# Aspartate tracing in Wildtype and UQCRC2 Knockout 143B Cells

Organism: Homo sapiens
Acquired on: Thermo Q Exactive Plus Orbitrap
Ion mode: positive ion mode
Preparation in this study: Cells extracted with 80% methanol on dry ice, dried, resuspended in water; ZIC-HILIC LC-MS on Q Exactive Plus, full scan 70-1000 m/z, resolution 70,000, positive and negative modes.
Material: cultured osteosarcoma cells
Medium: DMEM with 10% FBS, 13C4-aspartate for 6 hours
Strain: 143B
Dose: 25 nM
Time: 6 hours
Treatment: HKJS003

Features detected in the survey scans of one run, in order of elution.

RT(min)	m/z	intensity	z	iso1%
3.91	122.060	3.3e4	-	-
3.91	102.055	2.8e4	-	-
3.93	261.121	4.4e4	-	-
3.93	804.486	4.2e4	-	-
3.93	151.061	3.7e4	-	-
3.93	143.081	3.5e4	-	-
3.93	176.093	3.1e4	-	-
3.93	85.029	3.1e4	-	-
3.96	352.182	2.0e5	-	-
3.96	101.108	1.8e5	-	-
3.96	198.128	9.1e4	-	-
3.96	229.154	7.8e4	-	-
3.96	225.138	5.9e4	-	-
3.96	192.102	3.7e4	-	-
3.96	249.184	3.6e4	-	-
3.96	227.127	3.5e4	-	-
3.96	227.175	3.3e4	-	-
3.96	458.383	3.2e4	-	-
3.98	124.039	2.6e5	-	-
3.98	150.055	2.3e5	-	-
3.98	168.065	1.6e5	-	-
3.98	147.055	5.2e4	-	-
3.98	74.099	5.1e4	-	-
3.98	127.073	2.9e4	-	-
4.01	615.454	4.1e4	-	-
4.01	126.128	3.3e4	-	-
4.01	140.070	3.1e4	-	-
4.01	122.071	2.9e4	-	-
4.03	114.066	4.3e4	-	-
4.03	338.341	3.2e4	-	-
4.03	214.253	2.3e4	-	-
4.06	201.098	6.6e4	-	-
4.06	148.075	3.9e4	-	-
4.08	161.096	9.3e4	-	-
4.08	128.953	7.2e4	-	-
4.08	156.981	4.2e4	-	-
4.08	209.153	4.2e4	-	-
4.08	521.326	4.1e4	-	-
4.08	210.112	3.7e4	-	-
4.08	129.066	3.6e4	-	-
4.08	206.154	3.6e4	-	-
4.08	746.603	2.9e4	-	-
4.10	74.099	4.8e4	-	-
4.10	187.107	4.1e4	-	-
4.10	280.263	3.4e4	-	-
4.10	174.149	2.5e4	-	-
4.13	171.157	5.3e4	-	-
4.13	212.081	4.4e4	-	-
4.13	121.028	3.5e4	-	-
4.13	166.975	3.2e4	-	-
4.15	197.128	3.5e4	-	-
4.15	123.117	2.8e4	-	-
4.18	212.108	4.8e4	-	-
4.18	274.139	3.5e4	-	-
4.20	172.042	3.9e4	-	-
4.20	684.201	3.7e4	-	-
4.20	479.191	3.3e4	-	-
4.20	89.073	3.2e4	-	-
4.20	129.070	3.2e4	-	-
4.20	191.139	3.0e4	-	-
4.20	125.082	3.0e4	-	-
4.23	244.097	3.7e4	-	-
4.23	247.184	3.6e4	-	-
4.23	177.091	3.0e4	-	-
4.23	151.112	2.8e4	-	-
4.25	335.105	1.3e5	-	-
4.25	184.189	5.0e4	-	-
4.25	212.033	4.9e4	-	-
4.25	286.958	3.8e4	-	-
4.25	125.038	3.6e4	-	-
4.25	98.060	2.7e4	-	-
4.27	327.201	3.8e4	-	-
4.27	75.094	3.6e4	-	-
4.27	264.195	3.3e4	-	-
4.27	173.155	3.2e4	-	-
4.27	214.180	3.0e4	-	-
4.27	267.173	2.6e4	-	-
4.30	122.081	4.1e4	-	-
4.30	284.961	3.5e4	-	-
4.30	214.253	2.7e4	-	-
4.30	199.132	2.7e4	-	-
4.32	115.054	4.2e4	-	-
4.32	663.452	3.9e4	-	-
4.32	104.037	3.6e4	-	-
4.35	246.181	2.6e5	-	-
4.35	148.097	6.2e4	-	-
4.35	203.102	5.9e4	-	-
4.35	260.193	4.8e4	-	-
4.35	147.080	4.5e4	-	-
4.35	73.029	3.8e4	-	-
4.37	260.160	6.5e4	-	-
4.37	114.055	6.0e4	-	-
4.37	256.175	4.2e4	-	-
4.37	214.159	4.1e4	-	-
4.37	93.070	3.8e4	-	-
4.37	213.112	3.8e4	-	-
4.37	364.226	3.6e4	-	-
4.40	151.086	4.3e4	-	-
4.40	235.205	3.7e4	-	-
4.42	178.122	1.8e5	-	-
4.42	257.149	5.8e4	-	-
4.42	369.149	5.8e4	-	-
4.42	143.081	5.6e4	-	-
4.42	210.028	4.5e4	-	-
4.42	174.149	3.9e4	-	-
4.42	191.085	3.8e4	-	-
4.42	97.040	3.6e4	-	-
4.42	112.051	3.2e4	-	-
4.42	123.117	3.2e4	-	-
4.44	220.151	1.1e5	-	-
4.44	251.070	7.4e4	-	-
4.44	256.263	7.0e4	-	-
4.44	220.089	6.8e4	-	-
4.44	308.279	6.3e4	-	-
4.47	72.045	1.5e5	-	-
4.47	264.081	1.4e5	-	-
4.47	220.142	1.3e5	-	-
4.47	488.394	5.4e4	-	-
4.47	88.079	5.3e4	-	-
4.47	284.294	4.7e4	-	-
4.47	335.278	4.6e4	-	-
4.47	204.138	4.6e4	-	-
4.47	132.065	4.2e4	-	-
4.47	225.138	3.8e4	-	-
4.49	245.117	9.0e4	-	-
4.49	317.063	5.3e4	-	-
4.49	179.091	5.1e4	-	-
4.49	255.231	4.7e4	-	-
4.49	140.070	4.3e4	-	-
4.49	405.199	4.3e4	-	-
4.49	172.156	4.2e4	-	-
4.49	370.153	4.1e4	-	-
4.49	391.283	3.9e4	-	-
4.49	149.026	3.9e4	-	-
4.49	458.383	3.6e4	-	-
4.52	142.086	1.1e5	-	-
4.52	400.243	9.1e4	-	-
4.52	189.122	6.2e4	-	-
4.52	161.110	5.3e4	-	-
4.54	324.091	1.9e5	-	-
4.54	160.097	1.2e5	-	-
4.54	98.023	9.7e4	-	-
4.54	469.195	9.4e4	-	-
4.54	495.147	7.1e4	-	-
4.54	461.196	6.6e4	-	-
4.54	432.280	6.4e4	-	-
4.54	656.251	4.3e4	-	-
4.54	121.028	3.8e4	-	-
4.56	174.112	2.6e5	-	-
4.56	116.034	2.0e5	-	-
4.56	156.102	1.7e5	-	-
4.56	115.087	9.3e4	-	-
4.56	446.217	5.5e4	-	-
4.56	283.113	5.4e4	-	-
4.56	271.226	4.1e4	-	-
4.56	141.102	3.8e4	-	-
4.59	124.076	1.7e5	-	-
4.59	483.192	8.5e4	-	-
4.59	492.271	7.9e4	-	-
4.59	280.055	7.9e4	-	-
4.59	146.117	7.4e4	-	-
4.59	180.138	5.9e4	-	-
4.59	168.138	5.6e4	-	-
4.59	249.185	5.6e4	-	-
4.59	185.128	5.5e4	-	-
4.59	226.125	4.6e4	-	-
4.61	215.139	1.1e5	-	-
4.61	192.102	6.2e4	-	-
4.61	137.060	4.1e4	-	-
4.64	220.100	1.6e5	-	-
4.64	220.094	1.3e5	-	-
4.64	277.199	8.6e4	-	-
4.64	475.169	7.5e4	-	-
4.64	139.086	6.7e4	-	-
4.64	228.103	5.8e4	-	-
4.64	267.195	4.5e4	-	-
4.64	240.152	3.8e4	-	-
4.66	447.213	1.8e5	-	-
4.66	115.063	1.3e5	-	-
4.66	223.125	1.2e5	-	-
4.66	98.024	8.9e4	-	-
4.66	112.076	7.4e4	-	-
4.66	168.102	7.2e4	-	-
4.66	114.062	7.2e4	-	-
4.66	131.070	6.3e4	-	-
4.66	229.235	6.0e4	-	-
4.66	324.216	5.8e4	-	-
4.66	319.222	5.6e4	-	-
4.66	156.050	5.5e4	-	-
4.66	149.020	4.3e4	-	-
4.66	212.128	3.2e4	-	-
4.68	220.098	1.2e5	-	-
4.68	105.045	7.8e4	-	-
4.68	136.048	7.7e4	-	-
4.68	333.176	7.5e4	-	-
4.68	200.164	5.7e4	-	-
4.68	227.138	4.8e4	-	-
4.71	453.187	2.4e5	1	16
4.71	166.077	1.3e5	-	-
4.71	237.086	1.1e5	-	-
